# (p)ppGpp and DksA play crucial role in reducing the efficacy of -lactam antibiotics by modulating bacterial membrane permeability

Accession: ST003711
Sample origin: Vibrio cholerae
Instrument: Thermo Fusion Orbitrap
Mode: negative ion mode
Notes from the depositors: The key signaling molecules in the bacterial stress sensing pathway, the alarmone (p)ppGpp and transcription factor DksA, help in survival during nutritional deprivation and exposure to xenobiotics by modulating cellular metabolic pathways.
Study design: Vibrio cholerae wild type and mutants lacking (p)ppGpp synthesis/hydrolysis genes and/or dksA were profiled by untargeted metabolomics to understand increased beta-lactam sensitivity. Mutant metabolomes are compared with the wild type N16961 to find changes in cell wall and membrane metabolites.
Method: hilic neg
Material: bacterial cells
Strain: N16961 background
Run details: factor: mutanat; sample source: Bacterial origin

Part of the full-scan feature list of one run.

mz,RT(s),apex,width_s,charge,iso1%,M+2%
98.9667,1221,5.3e4,99,-,-,-
94.9804,1221,1.8e4,163,-,-,-
370.8150,1221,1.6e4,96,-,-,-
442.7684,1221,1.5e4,108,-,-,-
530.7926,1221,5.8e3,94,-,-,-
434.7947,1221,5.2e3,37,-,-,-
426.8006,1223,7.5e3,50,-,-,-
108.0214,1223,7.2e3,21,-,-,-
238.8594,1224,1.0e4,57,-,-,-
508.7457,1224,8.9e3,50,-,-,-
416.8413,1224,6.9e3,76,-,-,-
100.9854,1224,5.2e3,50,-,-,-
236.8613,1226,4.2e4,82,-,-,-
228.8481,1226,3.3e4,101,-,-,-
484.7010,1226,7.4e3,78,-,-,-
474.6905,1226,6.5e3,90,-,-,-
298.8618,1226,6.4e3,78,-,-,-
466.7295,1226,6.2e3,66,-,-,-
542.7251,1226,5.9e3,69,-,-,-
101.0606,1228,4.7e4,21,-,-,-
272.8562,1228,2.0e4,167,-,-,-
272.8381,1228,1.9e4,103,-,-,-
410.7686,1228,8.9e3,90,-,-,-
482.7035,1228,7.4e3,94,-,-,-
564.7068,1228,5.8e3,69,-,-,-
492.7718,1228,5.6e3,71,-,-,-
387.2755,1228,5.5e3,67,-,-,-
134.8945,1230,5.8e4,25,-,-,-
116.9594,1230,1.5e4,87,-,-,-
330.8147,1230,1.2e4,117,-,-,-
336.8177,1230,5.8e3,53,-,-,-
424.8023,1232,1.3e4,80,-,-,-
540.7456,1232,7.9e3,80,-,-,-
498.7350,1232,6.3e3,73,-,-,-
114.9801,1233,5.6e4,67,-,-,-
326.8252,1233,2.3e4,96,-,-,-
346.7887,1233,2.3e4,108,-,-,-
444.7658,1233,1.5e4,112,-,-,-
518.6982,1233,9.9e3,71,-,-,-
212.9573,1233,9.4e3,43,-,-,-
384.7839,1233,8.2e3,110,-,-,-
294.8200,1233,8.1e3,71,-,-,-
446.7634,1233,7.0e3,117,-,-,-
134.9444,1233,6.6e3,11,-,-,-
468.7270,1233,5.9e3,78,-,-,-
196.9834,1233,5.0e3,41,-,-,-
518.6805,1233,5.0e3,59,-,-,-
426.7937,1235,9.8e3,69,-,-,-
436.7526,1235,7.8e3,101,-,-,-
544.7225,1235,6.4e3,78,-,-,-
446.7452,1235,6.0e3,113,-,-,-
542.6597,1235,5.6e3,55,-,-,-
402.7558,1237,9.2e3,83,-,-,-
386.7814,1237,7.7e3,80,-,-,-
444.7478,1237,7.2e3,71,-,-,-
582.6783,1237,6.7e3,66,-,-,-
273.8333,1237,4.9e3,20,-,-,-
310.7939,1239,1.9e4,89,-,-,-
212.8741,1239,1.6e4,94,-,-,-
346.7706,1239,1.3e4,87,-,-,-
372.7943,1239,7.3e3,58,-,-,-
214.8714,1239,5.8e3,73,-,-,-
578.6546,1239,5.1e3,34,-,-,-
116.9782,1239,5.0e3,66,-,-,-
136.9225,1240,1.3e4,117,-,-,-
322.8015,1240,7.8e3,128,-,-,-
344.7913,1242,2.6e4,126,-,-,-
230.8453,1242,1.5e4,94,-,-,-
74.9617,1242,5.8e3,94,-,-,-
400.7578,1244,1.3e4,87,-,-,-
348.7679,1244,1.2e4,83,-,-,-
312.7915,1244,9.8e3,67,-,-,-
458.7164,1244,6.2e3,87,-,-,-
118.9181,1244,6.1e3,128,-,-,-
370.7497,1244,5.3e3,32,-,-,-
482.7610,1246,6.9e3,74,-,-,-
460.6565,1246,6.5e3,82,-,-,-
434.7552,1246,6.4e3,121,-,-,-
340.7728,1246,5.8e3,158,-,-,-
326.1108,1246,5.6e3,124,-,-,-
161.9445,1248,1.4e4,105,-,-,-
526.7691,1248,7.8e3,89,-,-,-
500.7302,1248,6.5e3,11,-,-,-
520.6959,1248,5.8e3,83,-,-,-
88.0038,1248,4.9e3,82,-,-,-
90.9357,1249,1.8e4,126,-,-,-
250.8091,1249,1.1e4,106,-,-,-
520.6777,1249,7.0e3,80,-,-,-
484.7583,1249,6.9e3,78,-,-,-
426.8009,1249,6.7e3,16,-,-,-
386.7239,1249,6.2e3,103,-,-,-
476.6878,1249,6.2e3,85,-,-,-
248.8114,1251,3.1e4,105,-,-,-
328.8174,1251,1.5e4,117,-,-,-
384.7265,1251,8.7e3,60,-,-,-
360.7394,1251,5.0e3,55,-,-,-
556.6934,1251,4.9e3,28,-,-,-
376.7134,1253,9.4e3,74,-,-,-
460.7140,1253,7.6e3,76,-,-,-
558.6336,1253,6.7e3,73,-,-,-
108.0214,1253,5.5e3,28,-,-,-
450.6460,1253,5.3e3,73,-,-,-
246.8143,1255,4.0e4,115,-,-,-
302.7808,1255,2.0e4,89,-,-,-
264.8429,1255,9.2e3,144,-,-,-
134.9255,1258,3.9e4,135,-,-,-
230.8403,1258,1.8e4,124,-,-,-
262.8456,1258,1.1e4,501,-,-,-
592.6309,1258,6.3e3,35,-,-,-
286.8069,1260,9.9e3,106,-,-,-
348.7863,1260,9.4e3,89,-,-,-
478.6798,1260,8.0e3,74,-,-,-
402.7495,1260,7.1e3,115,-,-,-
498.6488,1260,5.6e3,60,-,-,-
596.6263,1260,5.3e3,16,-,-,-
232.8373,1262,1.5e4,101,-,-,-
304.7729,1262,1.4e4,90,-,-,-
304.7781,1262,1.4e4,101,-,-,-
404.7469,1262,9.7e3,67,-,-,-
502.7243,1262,7.7e3,82,-,-,-
394.6794,1263,1.3e4,96,-,-,-
169.8767,1263,7.4e3,11,-,-,-
516.7010,1263,6.4e3,122,-,-,-
362.7368,1263,5.8e3,64,-,-,-
692.5225,1263,5.2e3,18,-,-,-
422.7188,1265,8.7e3,126,-,-,-
554.6101,1265,6.8e3,96,-,-,-
85.0293,1265,5.2e3,112,-,-,-
111.0198,1267,5.3e4,18,-,-,-
452.6438,1267,5.9e3,53,-,-,-
550.6195,1267,5.4e3,48,-,-,-
534.5890,1267,5.1e3,39,-,-,-
242.7955,1269,1.1e4,80,-,-,-
378.7110,1269,8.3e3,90,-,-,-
668.4779,1269,5.5e3,80,-,-,-
94.9249,1271,3.8e4,39,-,-,-
420.7213,1271,1.7e4,103,-,-,-
398.6741,1271,1.5e4,92,-,-,-
480.6771,1271,6.9e3,128,-,-,-
100.9645,1271,5.0e3,51,-,-,-
494.6361,1271,4.9e3,39,-,-,-
324.7415,1272,1.7e4,101,-,-,-
320.7469,1274,2.7e4,103,-,-,-
406.7446,1274,6.1e3,90,-,-,-
418.7814,1274,5.9e3,46,-,-,-
666.4805,1274,5.3e3,50,-,-,-
494.6539,1276,1.3e4,73,-,-,-
169.8770,1276,9.1e3,23,-,-,-
288.8041,1276,7.9e3,83,-,-,-
690.5249,1276,5.8e3,50,-,-,-
594.6284,1276,5.3e3,16,-,-,-
111.0198,1278,5.4e4,32,-,-,-
306.7702,1278,1.5e4,94,-,-,-
418.7240,1278,1.5e4,101,-,-,-
496.6512,1278,8.0e3,89,-,-,-
576.6576,1278,5.8e3,67,-,-,-
378.7052,1279,6.3e3,57,-,-,-
568.5866,1281,9.3e3,94,-,-,-
496.6333,1281,8.0e3,101,-,-,-
308.7675,1281,7.1e3,110,-,-,-
157.0518,1281,5.4e3,55,-,-,-
92.9327,1283,6.5e3,87,-,-,-
159.9922,1283,5.2e3,76,-,-,-
322.7441,1285,3.2e4,110,-,-,-
208.9346,1285,1.6e4,23,-,-,-
542.6593,1285,5.5e3,11,-,-,-
546.5968,1285,5.2e3,20,-,-,-
341.7500,1285,4.9e3,30,-,-,-
396.6767,1288,2.0e4,92,-,-,-
472.6066,1288,1.5e4,101,-,-,-
380.7026,1288,1.1e4,69,-,-,-
127.0011,1290,4.5e4,50,-,-,-
117.9546,1290,8.5e3,110,-,-,-
382.7001,1290,7.1e3,74,-,-,-
498.6308,1290,5.2e3,43,-,-,-
436.6694,1292,6.1e3,67,-,-,-
74.9617,1292,6.0e3,51,-,-,-
370.9913,1292,5.8e3,28,-,-,-
400.6715,1292,5.2e3,74,-,-,-
154.9472,1292,5.1e3,69,-,-,-
630.5227,1292,5.0e3,37,-,-,-
552.6132,1294,8.3e3,89,-,-,-
252.9787,1294,4.9e3,30,-,-,-
154.0370,1295,6.0e3,11,-,-,-
101.9807,1295,5.8e3,69,-,-,-
415.6826,1295,5.7e3,20,-,-,-
131.0712,1295,5.0e3,119,-,-,-
169.8770,1297,9.0e3,25,-,-,-
492.6566,1299,7.3e3,112,-,-,-
167.9832,1301,5.6e3,7,-,-,-
472.6638,1301,5.0e3,20,-,-,-
548.5366,1302,9.1e3,39,-,-,-
572.5814,1302,7.9e3,67,-,-,-
280.8876,1304,9.7e3,62,-,-,-
398.7314,1304,5.8e3,96,-,-,-
264.9136,1304,5.2e3,28,-,-,-
586.5296,1304,5.1e3,28,-,-,-
298.1565,1306,5.0e3,30,-,-,-
606.4956,1308,8.0e3,76,-,-,-
193.8155,1308,6.1e3,51,-,-,-
622.4692,1310,6.3e3,50,-,-,-
194.9058,1310,5.3e3,51,-,-,-
770.3345,1310,5.2e3,28,-,-,-
588.5248,1311,5.5e3,39,-,-,-
542.5448,1311,4.9e3,51,-,-,-
452.6381,1313,5.1e3,43,-,-,-
672.4132,1315,6.2e3,44,-,-,-
296.9189,1315,5.7e3,94,-,-,-
102.0640,1317,5.5e3,106,-,-,-
145.0868,1317,5.2e3,9,-,-,-
458.6299,1317,5.2e3,39,-,-,-
111.0198,1320,5.6e4,35,-,-,-
127.0011,1320,5.2e4,28,-,-,-
199.8050,1320,4.4e4,78,-,-,-
201.8021,1320,9.3e3,64,-,-,-
752.3639,1320,6.7e3,85,-,-,-
674.4392,1322,4.9e3,50,-,-,-
222.8271,1324,1.0e4,131,-,-,-
736.3913,1324,7.1e3,16,-,-,-
370.8515,1324,5.0e3,67,-,-,-
468.6120,1326,9.7e3,82,-,-,-
332.7730,1326,5.8e3,66,-,-,-
394.7369,1326,5.7e3,126,-,-,-
376.6844,1326,5.4e3,46,-,-,-
464.5874,1329,6.5e3,23,-,-,-
94.9249,1331,5.8e4,71,-,-,-
418.3258,1331,6.4e3,138,-,-,-
698.3993,1331,5.4e3,60,-,-,-
768.3374,1331,5.0e3,41,-,-,-
664.4551,1333,5.6e3,89,-,-,-
207.1391,1333,5.6e3,99,-,-,-
532.5628,1334,5.5e3,64,-,-,-
267.2331,1334,5.2e3,18,-,-,-
136.0403,1334,5.1e3,41,-,-,-
200.1737,1334,5.0e3,20,-,-,-
257.2399,1338,5.3e3,34,-,-,-
136.9910,1340,4.9e3,18,-,-,-
450.6170,1343,5.8e3,85,-,-,-
534.5316,1347,5.2e3,27,-,-,-
694.3758,1352,6.9e3,25,-,-,-
676.4059,1352,5.4e3,12,-,-,-
474.2218,1356,7.5e3,76,-,-,-
432.7660,1356,4.9e3,25,-,-,-
302.7462,1359,5.8e3,25,-,-,-
647.4409,1365,5.4e3,30,-,-,-
206.8790,1370,4.9e3,48,-,-,-
